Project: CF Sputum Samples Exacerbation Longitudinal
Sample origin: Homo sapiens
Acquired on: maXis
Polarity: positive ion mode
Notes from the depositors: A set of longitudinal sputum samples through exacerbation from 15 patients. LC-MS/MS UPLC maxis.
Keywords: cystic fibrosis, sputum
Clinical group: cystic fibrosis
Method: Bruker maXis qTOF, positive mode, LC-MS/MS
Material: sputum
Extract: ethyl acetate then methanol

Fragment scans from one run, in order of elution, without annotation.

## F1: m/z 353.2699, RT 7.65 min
mass/charge	relative abundance
131.0020	999
313.2060	953
112.0281	576
223.0551	467
149.0120	435
314.2098	389
297.2020	381
331.2157	372
332.2202	346
335.2139	341
295.1961	292
317.1994	255
224.0543	232
190.9901	229
109.1020	215
245.1148	209
113.0319	189
114.0269	189

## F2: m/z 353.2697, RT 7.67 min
mass/charge	relative abundance
333.2164	999
331.2250	885
131.0016	833
223.0477	795
296.2019	681
109.1062	590
121.0318	568
335.2118	553
113.0324	507
149.0097	500
332.2153	492
104.0258	484
315.2141	484
317.1972	484
184.0788	477
121.1028	454
134.9987	454
111.0816	447

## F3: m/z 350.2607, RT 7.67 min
mass/charge	relative abundance
313.2061	999
331.2192	917
223.0505	908
295.1969	818
231.1445	794
112.0291	776
131.0030	483
149.0131	412
350.2578	392
296.2013	381
314.2154	341
121.0351	267
313.2747	263
224.0582	211
95.0840	209
161.1347	198
332.2188	196
109.1038	187

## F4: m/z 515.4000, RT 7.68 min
mass/charge	relative abundance
350.2608	999
350.7627	561
351.2610	166
231.1437	105
313.2702	89
351.7607	73
359.2687	51
387.2466	48
313.2033	41
331.2123	40
370.7717	40
350.3888	39
231.2206	38
274.1998	38
161.1094	36
352.2559	36
350.9413	35
350.3022	35

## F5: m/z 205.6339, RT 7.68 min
mass/charge	relative abundance
131.0019	999
149.0141	260
194.9518	217
112.9955	209
98.9746	190
130.0774	174
105.0738	166
183.9708	166
132.0025	163
167.0256	163
100.9926	158
116.9312	147
150.0229	145
125.9881	142
91.0545	139
95.9732	137
132.9990	137
201.0164	137

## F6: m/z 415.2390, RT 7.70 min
mass/charge	relative abundance
331.2174	999
313.2091	977
295.1981	823
413.3282	473
413.2845	294
332.2206	255
314.2028	215
217.1172	210
245.1472	201
271.1665	199
355.2007	193
137.0156	190
349.2284	179
218.0742	176
292.8834	176
372.2625	168
131.0015	165
140.9572	165

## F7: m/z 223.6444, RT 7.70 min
mass/charge	relative abundance
131.0017	999
149.0147	771
199.9941	548
158.9693	445
112.9935	407
162.9613	407
167.0232	375
95.0843	353
176.9836	326
101.9489	310
134.9432	299
199.0636	299
152.9525	293
159.9696	293
168.1104	282
133.0380	277
143.9977	277
177.9553	271

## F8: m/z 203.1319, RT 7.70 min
mass/charge	relative abundance
112.9915	999
130.9995	520
131.0439	381
97.9939	375
176.9823	351
188.9849	351
148.1106	345
116.9764	339
115.9990	333
138.9653	333
98.9735	309
131.9728	303
119.0367	297
141.0045	297
110.0541	285
182.0566	279
151.1463	272
196.9856	272

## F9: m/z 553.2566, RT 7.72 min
mass/charge	relative abundance
553.2591	999
336.8914	190
412.6833	184
466.1754	175
349.3698	169
222.1132	158
262.9579	155
234.0505	152
372.2222	152
203.0339	149
222.1874	149
205.1236	146
242.7711	146
391.8648	146
445.8117	146
353.2652	143
550.2831	143
398.3207	140

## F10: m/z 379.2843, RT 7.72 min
mass/charge	relative abundance
294.9050	999
276.8956	562
311.1931	544
247.8675	461
310.9146	437
332.2211	377
284.8703	371
200.0588	353
104.1091	347
183.9789	347
198.9064	341
343.1888	341
324.7977	323
330.8730	323
244.9185	317
313.1982	311
333.9245	311
352.8677	311

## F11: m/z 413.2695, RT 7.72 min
mass/charge	relative abundance
313.2061	999
141.0281	655
318.8373	646
155.0319	637
295.2002	612
334.8727	594
339.2135	594
363.2727	594
269.9160	577
175.1523	568
264.2697	568
321.2191	551
180.9622	534
150.9433	525
255.2918	517
320.2016	517
381.4166	491
342.2420	474

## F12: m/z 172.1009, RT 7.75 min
mass/charge	relative abundance
105.0007	999
110.9754	876
151.0043	551
97.9703	391
147.0155	386
163.0273	345
130.0479	330
124.0145	309
111.9811	293
132.0054	293
134.9432	293
137.0263	288
131.0872	278
150.0118	273
116.9312	268
90.9767	263
165.0026	263
169.0199	258

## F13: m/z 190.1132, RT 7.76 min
mass/charge	relative abundance
149.1170	999
171.0326	726
103.0558	627
119.0198	608
179.0388	608
175.0285	509
135.0634	490
124.9872	453
153.0263	453
167.0351	447
141.0541	422
165.0207	422
131.0166	416
133.0013	403
108.9046	397
169.0173	385
109.1041	379
110.9757	379

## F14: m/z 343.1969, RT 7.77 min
mass/charge	relative abundance
343.1955	999
205.0560	285
206.0571	265
137.0268	240
131.0872	238
171.0310	228
245.0863	217
132.9983	211
193.0613	209
165.0239	201
96.9956	160
153.0224	158
218.9244	158
238.9228	158
118.9867	156
91.0602	154
128.9879	154
180.0535	154

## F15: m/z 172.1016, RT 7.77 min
mass/charge	relative abundance
153.0189	999
157.0192	990
132.9967	715
153.9707	596
105.0473	578
119.0172	578
133.0771	559
150.0145	559
147.9871	532
97.9693	522
132.0917	513
167.0412	513
148.0525	504
165.0231	467
144.0815	449
88.0152	440
117.0237	422
121.1040	422

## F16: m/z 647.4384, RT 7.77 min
mass/charge	relative abundance
343.1955	999
361.2061	347
344.2008	326
362.2062	152
363.2137	103
368.3619	64
113.0599	63
349.2098	59
622.2285	59
268.1631	58
220.9343	52
414.7316	52
291.1557	51
502.3484	50
345.1996	49
149.0956	48
476.1890	48
330.1566	47

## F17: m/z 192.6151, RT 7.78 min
mass/charge	relative abundance
126.0328	999
139.0126	934
124.9927	818
189.0484	724
123.0377	681
104.9983	673
134.0845	565
154.0226	550
120.0965	543
191.0435	529
137.1041	514
132.9972	507
153.0232	507
97.9646	492
143.0894	485
148.0283	478
121.0274	463
185.0495	456

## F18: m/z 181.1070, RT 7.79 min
mass/charge	relative abundance
119.0193	999
136.0482	763
134.9416	690
91.0564	581
105.0004	572
110.9788	545
158.9665	527
101.9536	509
155.0394	500
97.9663	490
121.0361	472
105.0699	463
135.0796	454
165.0589	454
137.0319	445
175.0364	409
117.9319	400
122.9463	363

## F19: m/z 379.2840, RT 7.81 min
mass/charge	relative abundance
319.1972	999
337.2014	531
317.1947	310
186.0525	288
192.9590	243
339.2263	236
342.0395	236
155.0121	228
250.9539	225
191.0424	213
274.9055	213
135.0033	210
316.8734	210
131.0849	202
226.1145	198
231.2033	198
276.8844	198
330.9020	198

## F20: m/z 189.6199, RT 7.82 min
mass/charge	relative abundance
149.1193	999
162.9765	348
114.9234	330
124.9982	312
133.1046	266
163.0451	261
128.9834	238
110.0019	234
122.0256	234
185.0576	234
139.0428	225
150.1399	225
159.0898	225
134.9432	220
149.9303	215
151.1096	215
110.9746	206
165.9729	202

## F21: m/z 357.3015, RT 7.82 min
mass/charge	relative abundance
319.1982	999
337.2064	680
321.2173	309
339.2156	278
309.0575	271
330.2036	251
308.9141	235
339.3029	235
105.0697	231
163.1493	218
326.2124	215
123.1207	211
153.1322	205
98.0944	198
110.9788	194
184.0356	191
233.1198	188
338.2040	188

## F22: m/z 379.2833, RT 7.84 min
mass/charge	relative abundance
319.1964	999
320.1998	424
136.9411	354
337.2049	318
271.9109	309
293.1184	309
277.8866	304
315.1470	290
354.8932	285
248.1371	258
219.1748	249
365.3658	249
128.9879	244
323.1929	244
355.2210	235
189.1655	230
313.1997	221
330.9253	216

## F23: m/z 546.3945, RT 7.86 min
mass/charge	relative abundance
374.3802	999
392.3873	676
375.3895	489
155.0086	408
323.1857	383
393.3938	361
528.3671	361
472.3540	327
263.1386	264
304.2308	264
109.0999	251
331.3366	251
300.8868	247
503.3034	234
106.0635	230
372.9021	225
464.7800	225
504.1744	225

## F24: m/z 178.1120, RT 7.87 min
mass/charge	relative abundance
125.0205	999
158.9711	669
95.0843	634
155.9626	599
149.1102	565
170.9634	478
140.0349	408
140.9561	400
149.9863	391
116.9312	382
135.0981	382
152.9549	348
133.1000	174

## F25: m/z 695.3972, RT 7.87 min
mass/charge	relative abundance
695.3978	999
553.2552	513
315.2812	334
464.8486	330
234.2759	317
583.2148	281
337.2385	268
379.2702	250
379.2121	232
529.3171	232
413.2657	227
384.8641	223
594.1516	223
288.9221	219
474.8350	219
496.9346	214
560.3967	214
136.1248	205

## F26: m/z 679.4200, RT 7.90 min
mass/charge	relative abundance
150.1281	999
679.4163	247
184.0790	164
135.1011	136
371.2629	118
539.7850	116
553.2524	110
151.1397	109
379.2814	107
172.1234	103
515.2905	103
148.1106	99
338.9291	99
370.1402	96
504.3309	96
488.3475	92
369.2257	88
326.0147	86

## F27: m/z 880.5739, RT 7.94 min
mass/charge	relative abundance
553.2559	999
554.2596	458
555.2600	142
308.2987	92
556.2842	80
760.1390	80
746.7607	79
768.7448	79
539.4845	73
569.2299	73
535.8435	69
336.9352	68
403.1972	68
814.5612	68
878.5579	68
645.4005	64
259.1667	61
553.1368	60

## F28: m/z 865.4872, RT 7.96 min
mass/charge	relative abundance
553.2593	999
554.2614	300
555.2635	213
603.5325	98
637.7534	80
664.8535	80
717.7030	80
819.4305	77
444.2332	76
570.2247	72
590.8381	69
763.7042	69
294.9442	68
455.3208	65
556.9628	61
604.5550	61
553.3709	60
847.4443	58

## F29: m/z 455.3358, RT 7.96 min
mass/charge	relative abundance
455.3362	999
453.3248	127
224.9100	121
412.2953	94
266.1398	93
300.8522	92
286.1381	90
121.0318	83
237.1143	80
257.0628	79
352.2885	79
437.4972	77
165.0895	75
280.9905	73
359.0518	72
233.1167	70
342.8903	70
337.1983	69

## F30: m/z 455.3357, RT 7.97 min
mass/charge	relative abundance
455.3367	999
175.1523	87
357.0071	82
114.0949	81
240.9172	70
369.8684	68
411.0193	63
453.3102	63
313.2040	62
323.8802	62
252.2704	60
435.2314	59
214.9175	57
343.1925	57
197.9896	55
314.9385	55
369.2563	55
237.1143	52
